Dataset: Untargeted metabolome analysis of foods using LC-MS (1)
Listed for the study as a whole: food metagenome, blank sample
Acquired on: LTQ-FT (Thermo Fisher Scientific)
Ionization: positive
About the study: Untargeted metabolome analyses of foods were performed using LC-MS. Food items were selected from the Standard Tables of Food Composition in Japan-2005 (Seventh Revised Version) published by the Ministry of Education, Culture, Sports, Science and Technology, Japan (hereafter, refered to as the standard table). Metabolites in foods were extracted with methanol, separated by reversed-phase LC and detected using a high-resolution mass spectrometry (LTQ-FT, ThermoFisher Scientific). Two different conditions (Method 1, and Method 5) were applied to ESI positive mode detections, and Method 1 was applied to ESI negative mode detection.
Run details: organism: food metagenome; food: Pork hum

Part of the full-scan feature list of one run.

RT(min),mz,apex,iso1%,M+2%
41.51,767.194,7.3e4,-,-
41.51,896.686,6.9e4,-,-
41.51,919.770,6.5e4,95,-
41.51,849.400,5.2e4,58,-
41.51,584.981,5.1e4,76,-
41.54,631.761,1.7e5,-,-
41.54,896.939,1.6e5,76,-
41.54,897.190,1.5e5,-,-
41.54,725.868,1.1e5,83,-
41.54,789.701,1.1e5,78,-
41.54,725.028,9.6e4,111,-
41.54,841.214,9.3e4,-,-
41.54,766.442,8.6e4,63,-
41.54,988.943,5.8e4,136,-
41.54,750.105,5.3e4,-,-
41.54,571.493,5.1e4,-,-
41.56,613.355,2.1e5,-,-
41.56,766.693,1.7e5,-,-
41.56,632.562,9.7e4,-,-
41.56,511.630,6.7e4,-,-
41.56,968.484,6.2e4,97,-
41.56,511.464,6.0e4,-,-
41.56,840.712,5.1e4,-,-
41.59,766.943,1.9e5,-,-
41.59,789.951,1.0e5,-,-
41.59,533.640,7.3e4,49,-
41.59,916.248,6.6e4,-,-
41.59,944.494,6.1e4,69,-
41.59,916.648,6.0e4,-,-
41.59,789.449,5.8e4,-,-
41.59,732.397,5.2e4,107,-
41.59,916.851,5.1e4,-,-
41.59,732.565,5.1e4,-,-
41.62,916.449,8.3e4,-,-
41.62,533.639,5.4e4,65,-
41.65,663.010,6.5e4,82,-
41.65,978.082,5.5e4,-,-
41.65,978.480,5.3e4,-,-
41.68,749.606,7.3e4,-,-
41.71,701.025,1.2e5,128,-
41.71,439.292,6.5e4,25,-
41.74,938.677,1.9e5,-,-
41.74,914.699,1.4e5,77,-
41.74,914.949,1.2e5,-,-
41.77,938.277,1.7e5,-,-
41.77,1172.846,9.2e4,-,-
41.77,825.414,8.3e4,60,-
41.77,721.145,8.2e4,-,-
41.77,915.450,5.9e4,-,-
41.77,1015.519,5.8e4,123,-
41.77,1125.791,5.7e4,107,-
41.77,914.448,5.5e4,-,-
41.80,438.736,8.2e4,39,-
41.80,1172.596,8.0e4,81,-
41.80,720.897,7.3e4,99,-
41.80,1126.043,7.2e4,68,-
41.80,1012.501,5.9e4,-,-
41.80,629.992,5.4e4,109,-
41.80,952.121,5.0e4,140,-
41.83,938.878,1.8e5,-,-
41.83,939.077,1.2e5,-,-
41.83,938.077,8.9e4,-,-
41.83,546.774,7.0e4,48,-
41.83,979.951,5.9e4,116,-
41.83,685.386,5.6e4,105,-
41.83,743.720,5.0e4,132,-
41.86,939.278,6.3e4,-,-
41.89,913.312,7.3e4,66,-
41.89,619.303,7.2e4,-,-
41.89,817.736,7.0e4,97,-
41.92,619.102,6.7e4,-,-
41.92,716.128,5.3e4,-,-
41.94,564.360,1.8e5,23,-
41.94,498.948,1.2e5,71,-
41.94,923.315,6.3e4,-,-
41.94,813.758,6.2e4,139,-
41.94,547.333,5.4e4,-,-
41.94,882.714,5.4e4,-,-
41.97,922.981,8.8e4,-,-
41.97,624.998,7.1e4,117,-
41.97,790.745,6.8e4,-,-
42.00,913.645,5.7e4,-,-
42.00,791.269,5.4e4,-,-
42.03,916.461,1.1e5,-,-
42.03,862.282,8.7e4,81,-
42.03,862.115,6.7e4,141,-
42.03,567.135,6.2e4,-,-
42.03,633.952,6.1e4,-,-
42.03,916.261,5.1e4,-,-
42.06,916.662,8.3e4,-,-
42.06,810.414,7.2e4,92,-
42.09,1036.008,1.9e5,88,-
42.09,731.649,9.0e4,124,-
42.09,924.471,7.6e4,-,-
42.09,862.615,6.3e4,-,-
42.09,916.861,5.7e4,-,-
42.09,711.974,5.7e4,-,-
42.09,847.610,5.1e4,102,-
42.12,731.899,1.5e5,65,-
42.12,691.007,1.1e5,108,-
42.12,889.216,8.7e4,-,-
42.12,711.573,8.6e4,-,-
42.12,731.644,6.7e4,54,-
42.12,924.069,5.6e4,-,-
42.16,711.774,1.0e5,-,-
42.16,889.467,8.0e4,-,-
42.16,711.372,6.1e4,-,-
42.19,753.408,1.8e5,17,-
42.19,924.269,6.6e4,-,-
42.22,1076.850,1.4e5,233,-
42.22,717.713,1.3e5,-,-
42.22,753.157,9.8e4,127,-
42.22,670.854,8.0e4,70,-
42.22,753.909,6.6e4,49,-
42.25,680.625,6.1e4,-,-
42.25,1158.546,5.7e4,-,-
42.28,718.048,7.8e4,-,-
42.31,717.380,1.1e5,71,-
42.31,749.407,9.7e4,72,-
42.31,761.395,6.5e4,-,-
42.34,694.373,1.4e5,132,-
42.34,769.833,1.2e5,-,-
42.34,1077.765,1.1e5,-,-
42.34,701.874,6.7e4,68,-
42.34,811.928,5.8e4,-,-
42.34,770.403,5.5e4,-,-
42.34,882.474,5.3e4,-,-
42.37,897.804,1.9e5,187,-
42.37,648.381,1.9e5,30,-
42.37,770.119,1.4e5,-,-
42.37,1077.364,1.2e5,37,-
42.37,770.263,1.0e5,-,-
42.37,661.344,1.0e5,84,-
42.37,1077.159,6.9e4,68,-
42.40,1077.565,1.5e5,-,-
42.40,1071.528,1.4e5,100,-
42.40,769.975,1.3e5,-,-
42.40,714.686,1.3e5,127,-
42.40,933.472,1.0e5,101,-
42.40,1077.968,8.2e4,-,-
42.40,898.641,8.0e4,-,-
42.40,897.638,7.4e4,-,-
42.40,769.689,6.7e4,-,-
42.40,993.854,6.1e4,150,-
42.43,761.060,5.8e4,-,-
42.46,881.131,1.2e5,108,-
42.46,880.963,1.1e5,165,-
42.46,762.663,1.0e5,-,-
42.46,898.628,7.2e4,-,-
42.46,956.989,6.4e4,69,-
42.46,881.448,6.1e4,-,-
42.46,755.396,5.2e4,-,-
42.49,609.733,1.4e5,27,-
42.49,761.915,1.1e5,53,-
42.49,666.352,5.6e4,83,-
42.53,762.166,2.0e5,46,-
42.53,762.416,1.7e5,-,-
42.53,928.476,9.1e4,103,-
42.53,313.155,9.0e4,-,-
42.53,1057.555,8.7e4,-,-
42.53,610.534,8.4e4,-,-
42.53,1057.355,6.3e4,-,-
42.53,797.407,5.3e4,-,-
42.53,1057.153,5.2e4,-,-
42.56,610.134,1.9e5,-,-
42.56,610.334,1.3e5,-,-
42.56,845.414,9.4e4,94,-
42.56,1104.202,6.7e4,193,-
42.56,838.124,6.6e4,-,-
42.56,567.135,6.1e4,-,-
42.59,913.151,1.3e5,144,-
42.59,824.396,1.1e5,68,-
42.59,755.539,7.5e4,-,-
42.59,824.146,5.9e4,143,-
42.59,755.683,5.4e4,-,-
42.62,901.614,8.9e4,-,-
42.62,1018.019,7.8e4,101,-
42.62,901.328,6.6e4,-,-
42.68,788.804,9.1e4,-,-
42.68,789.204,7.2e4,-,-
42.68,913.319,5.5e4,141,-
42.68,743.414,5.3e4,-,-
42.71,789.004,1.0e5,-,-
42.71,832.923,6.9e4,75,-
42.71,996.993,6.7e4,71,-
42.74,658.357,1.6e5,77,-
42.74,809.108,6.7e4,171,-
42.74,902.043,6.6e4,-,-
42.74,1051.549,5.9e4,136,-
42.74,812.922,5.8e4,85,-
42.74,766.094,5.5e4,-,-
42.74,1051.382,5.3e4,173,-
42.74,833.790,5.3e4,-,-
42.77,778.419,1.1e5,86,-
42.77,901.758,6.9e4,-,-
42.77,945.522,5.4e4,-,-
42.77,883.422,5.3e4,119,-
42.80,608.386,1.8e5,26,-
42.80,764.417,1.1e5,23,-
42.80,901.466,6.4e4,-,-
